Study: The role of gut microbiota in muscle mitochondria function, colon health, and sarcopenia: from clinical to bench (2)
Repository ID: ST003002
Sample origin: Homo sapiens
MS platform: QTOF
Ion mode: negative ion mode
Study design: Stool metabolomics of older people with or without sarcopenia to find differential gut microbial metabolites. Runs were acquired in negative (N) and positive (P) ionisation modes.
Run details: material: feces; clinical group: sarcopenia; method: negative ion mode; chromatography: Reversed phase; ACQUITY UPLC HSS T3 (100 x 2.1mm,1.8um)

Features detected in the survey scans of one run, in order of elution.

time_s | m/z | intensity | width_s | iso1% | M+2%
10 | 96.958 | 2.7e2 | 4 | - | -
12 | 379.921 | 3.2e2 | 5 | - | -
16 | 628.871 | 3.2e2 | 7 | - | -
23 | 264.933 | 2.3e2 | 4 | - | -
25 | 656.882 | 3.7e2 | 17 | - | -
25 | 628.871 | 3.0e2 | 7 | - | -
34 | 628.870 | 3.4e2 | 3 | - | -
41 | 162.940 | 1.3e3 | 2 | - | -
41 | 135.921 | 5.8e2 | 5 | - | -
42 | 381.004 | 9.8e2 | 4 | - | -
42 | 246.049 | 6.9e2 | 3 | - | -
42 | 227.102 | 6.4e2 | 3 | - | -
42 | 301.976 | 4.7e2 | 4 | - | -
42 | 487.942 | 3.8e2 | 2 | - | -
42 | 399.953 | 3.6e2 | 4 | - | -
42 | 478.981 | 1.2e3 | 4 | - | -
42 | 453.895 | 5.9e2 | 2 | - | -
42 | 355.918 | 5.5e2 | 2 | - | -
42 | 480.980 | 4.1e2 | 3 | - | -
42 | 581.038 | 3.2e2 | 2 | - | -
43 | 238.994 | 1.0e3 | 2 | - | -
43 | 532.924 | 9.5e2 | 2 | - | -
43 | 550.897 | 7.9e2 | 2 | - | -
43 | 690.909 | 6.1e2 | 2 | - | -
43 | 630.900 | 6.1e2 | 2 | - | -
43 | 592.932 | 8.1e2 | 3 | - | -
43 | 594.932 | 4.4e2 | 2 | - | -
43 | 510.933 | 4.3e2 | 3 | - | -
43 | 314.895 | 3.5e2 | 2 | - | -
44 | 267.962 | 7.2e2 | 3 | - | -
44 | 412.956 | 5.1e2 | 5 | - | -
44 | 538.989 | 7.7e2 | 2 | - | -
44 | 169.986 | 6.1e2 | 3 | - | -
44 | 314.980 | 5.1e2 | 6 | - | -
44 | 426.876 | 4.9e2 | 5 | - | -
44 | 470.910 | 4.4e2 | 2 | - | -
44 | 385.085 | 4.3e2 | 4 | - | -
45 | 287.110 | 8.6e2 | 4 | - | -
45 | 134.944 | 8.5e2 | 4 | - | -
45 | 243.018 | 8.2e2 | 2 | - | -
45 | 245.042 | 4.5e2 | 2 | - | -
45 | 173.013 | 4.1e2 | 6 | - | -
45 | 360.050 | 3.8e2 | 2 | - | -
45 | 78.959 | 1.3e3 | 3 | - | -
45 | 197.012 | 1.2e3 | 2 | - | -
45 | 357.106 | 9.1e2 | 2 | - | -
45 | 219.978 | 8.8e2 | 2 | - | -
45 | 192.958 | 7.7e2 | 2 | - | -
45 | 259.932 | 6.5e2 | 2 | - | -
45 | 110.985 | 5.8e2 | 3 | - | -
45 | 244.016 | 5.4e2 | 2 | - | -
45 | 284.098 | 3.7e2 | 2 | - | -
46 | 145.063 | 8.1e2 | 6 | - | -
46 | 325.161 | 7.3e2 | 3 | - | -
46 | 406.967 | 6.8e2 | 2 | - | -
46 | 268.104 | 6.8e2 | 2 | - | -
46 | 168.028 | 5.5e2 | 4 | - | -
46 | 328.900 | 3.6e2 | 4 | - | -
46 | 401.129 | 1.1e3 | 4 | - | -
46 | 232.015 | 7.7e2 | 3 | - | -
46 | 97.030 | 7.4e2 | 6 | - | -
46 | 186.001 | 5.9e2 | 4 | - | -
46 | 266.004 | 4.5e2 | 2 | - | -
46 | 283.976 | 4.2e2 | 3 | - | -
46 | 563.182 | 3.8e2 | 6 | - | -
47 | 218.040 | 1.2e3 | 3 | - | -
47 | 319.043 | 1.1e3 | 3 | - | -
47 | 379.955 | 9.1e2 | 2 | - | -
47 | 477.932 | 6.3e2 | 3 | - | -
47 | 241.075 | 5.8e2 | 2 | - | -
47 | 336.970 | 5.4e2 | 2 | - | -
47 | 661.159 | 5.0e2 | 2 | - | -
47 | 601.138 | 4.5e2 | 2 | - | -
47 | 272.065 | 3.9e2 | 2 | - | -
47 | 436.031 | 9.6e2 | 2 | - | -
47 | 534.008 | 7.2e2 | 2 | - | -
47 | 479.023 | 4.1e2 | 2 | - | -
47 | 239.076 | 2.6e2 | 2 | - | -
48 | 453.104 | 1.3e3 | 2 | - | -
48 | 551.081 | 1.0e3 | 2 | - | -
48 | 381.047 | 7.0e2 | 2 | - | -
48 | 285.085 | 7.0e2 | 2 | - | -
48 | 95.015 | 6.4e2 | 6 | - | -
48 | 263.097 | 5.5e2 | 3 | - | -
48 | 313.116 | 1.1e3 | 2 | - | -
48 | 252.098 | 9.7e2 | 3 | - | -
48 | 223.138 | 6.9e2 | 2 | - | -
48 | 311.099 | 6.8e2 | 2 | - | -
48 | 598.174 | 6.8e2 | 2 | - | -
48 | 317.107 | 5.6e2 | 3 | - | -
48 | 167.083 | 5.0e2 | 2 | - | -
48 | 149.102 | 4.9e2 | 2 | - | -
49 | 296.134 | 1.2e3 | 3 | - | -
49 | 343.090 | 1.0e3 | 4 | - | -
49 | 462.178 | 1.0e3 | 2 | - | -
49 | 156.067 | 9.6e2 | 4 | - | -
49 | 322.206 | 8.3e2 | 2 | - | -
49 | 319.114 | 7.1e2 | 5 | - | -
49 | 83.014 | 6.9e2 | 6 | - | -
49 | 665.213 | 6.7e2 | 7 | - | -
49 | 119.057 | 6.2e2 | 5 | - | -
49 | 342.112 | 6.1e2 | 5 | - | -
49 | 198.077 | 5.9e2 | 5 | - | -
49 | 294.118 | 4.9e2 | 4 | - | -
49 | 124.041 | 3.3e2 | 4 | - | -
49 | 185.093 | 3.0e2 | 2 | - | -
49 | 504.165 | 3.0e2 | 6 | - | -
49 | 220.082 | 1.3e3 | 4 | - | -
49 | 242.034 | 1.2e3 | 2 | - | -
49 | 662.249 | 1.2e3 | 2 | - | -
49 | 149.046 | 1.1e3 | 3 | - | -
49 | 253.092 | 1.0e3 | 2 | - | -
49 | 217.119 | 1.0e3 | 2 | - | -
49 | 171.078 | 8.4e2 | 3 | - | -
49 | 200.093 | 6.4e2 | 3 | - | -
49 | 142.052 | 5.6e2 | 7 | - | -
49 | 383.119 | 5.1e2 | 7 | - | -
49 | 178.072 | 5.0e2 | 5 | - | -
49 | 169.062 | 4.1e2 | 2 | - | -
49 | 154.026 | 4.0e2 | 5 | - | -
49 | 210.088 | 3.9e2 | 2 | - | -
49 | 455.101 | 3.3e2 | 3 | - | -
50 | 187.072 | 1.3e3 | 2 | - | -
50 | 164.986 | 1.0e3 | 2 | - | -
50 | 190.071 | 9.3e2 | 4 | - | -
50 | 334.075 | 8.9e2 | 2 | - | -
50 | 73.030 | 8.6e2 | 7 | - | -
50 | 275.125 | 8.6e2 | 4 | - | -
50 | 300.072 | 8.1e2 | 3 | - | -
50 | 288.118 | 8.1e2 | 4 | - | -
50 | 131.035 | 7.8e2 | 7 | - | -
50 | 318.130 | 7.8e2 | 2 | - | -
50 | 108.046 | 7.6e2 | 3 | - | -
50 | 223.082 | 7.3e2 | 3 | - | -
50 | 211.028 | 7.2e2 | 4 | - | -
50 | 281.088 | 6.6e2 | 7 | - | -
50 | 201.089 | 6.2e2 | 2 | - | -
50 | 279.071 | 5.8e2 | 3 | - | -
50 | 136.992 | 5.5e2 | 2 | - | -
50 | 209.066 | 5.0e2 | 4 | - | -
50 | 267.099 | 4.5e2 | 2 | - | -
50 | 136.041 | 4.3e2 | 3 | - | -
50 | 365.071 | 4.3e2 | 2 | - | -
50 | 250.093 | 3.9e2 | 3 | - | -
50 | 203.104 | 3.4e2 | 3 | - | -
50 | 215.030 | 1.2e3 | 5 | - | -
50 | 207.051 | 1.1e3 | 3 | - | -
50 | 130.051 | 1.1e3 | 3 | - | -
50 | 231.098 | 1.1e3 | 3 | - | -
50 | 175.062 | 1.0e3 | 3 | - | -
50 | 539.138 | 9.9e2 | 4 | - | -
50 | 308.098 | 9.9e2 | 4 | - | -
50 | 110.959 | 8.9e2 | 2 | - | -
50 | 287.053 | 8.8e2 | 3 | - | -
50 | 94.030 | 8.7e2 | 4 | - | -
50 | 163.061 | 8.7e2 | 4 | - | -
50 | 405.113 | 8.3e2 | 2 | - | -
50 | 258.107 | 7.7e2 | 2 | - | -
50 | 204.087 | 6.8e2 | 3 | - | -
50 | 165.023 | 6.6e2 | 2 | - | -
50 | 328.071 | 6.6e2 | 3 | - | -
50 | 235.045 | 6.1e2 | 3 | - | -
50 | 458.186 | 5.9e2 | 3 | - | -
50 | 84.046 | 5.8e2 | 3 | - | -
50 | 237.061 | 5.4e2 | 2 | - | -
50 | 138.056 | 3.9e2 | 3 | - | -
50 | 358.046 | 3.8e2 | 2 | - | -
50 | 457.118 | 3.7e2 | 2 | - | -
50 | 261.109 | 3.7e2 | 2 | - | -
50 | 105.019 | 3.6e2 | 3 | - | -
50 | 415.143 | 3.5e2 | 4 | - | -
50 | 206.067 | 3.4e2 | 2 | - | -
50 | 215.104 | 3.3e2 | 3 | - | -
50 | 284.046 | 3.2e2 | 2 | - | -
51 | 175.025 | 1.3e3 | 3 | - | -
51 | 181.017 | 1.2e3 | 3 | - | -
51 | 176.057 | 1.2e3 | 3 | - | -
51 | 262.093 | 1.0e3 | 3 | - | -
51 | 356.144 | 9.8e2 | 2 | - | -
51 | 249.061 | 9.8e2 | 3 | - | -
51 | 359.075 | 9.6e2 | 3 | - | -
51 | 275.084 | 9.2e2 | 3 | - | -
51 | 263.077 | 8.6e2 | 4 | - | -
51 | 278.124 | 8.3e2 | 3 | - | -
51 | 277.054 | 7.9e2 | 3 | - | -
51 | 256.091 | 7.7e2 | 3 | - | -
51 | 305.135 | 7.5e2 | 4 | - | -
51 | 185.046 | 6.8e2 | 5 | - | -
51 | 182.998 | 6.6e2 | 3 | - | -
51 | 99.009 | 6.6e2 | 4 | - | -
51 | 246.098 | 6.4e2 | 4 | - | -
51 | 234.064 | 6.3e2 | 3 | - | -
51 | 276.073 | 6.2e2 | 3 | - | -
51 | 267.072 | 6.2e2 | 4 | - | -
51 | 339.092 | 6.1e2 | 3 | - | -
51 | 419.128 | 5.9e2 | 2 | - | -
51 | 321.083 | 5.9e2 | 4 | - | -
51 | 259.086 | 5.8e2 | 3 | - | -
51 | 248.077 | 5.8e2 | 3 | - | -
51 | 218.103 | 5.5e2 | 3 | - | -
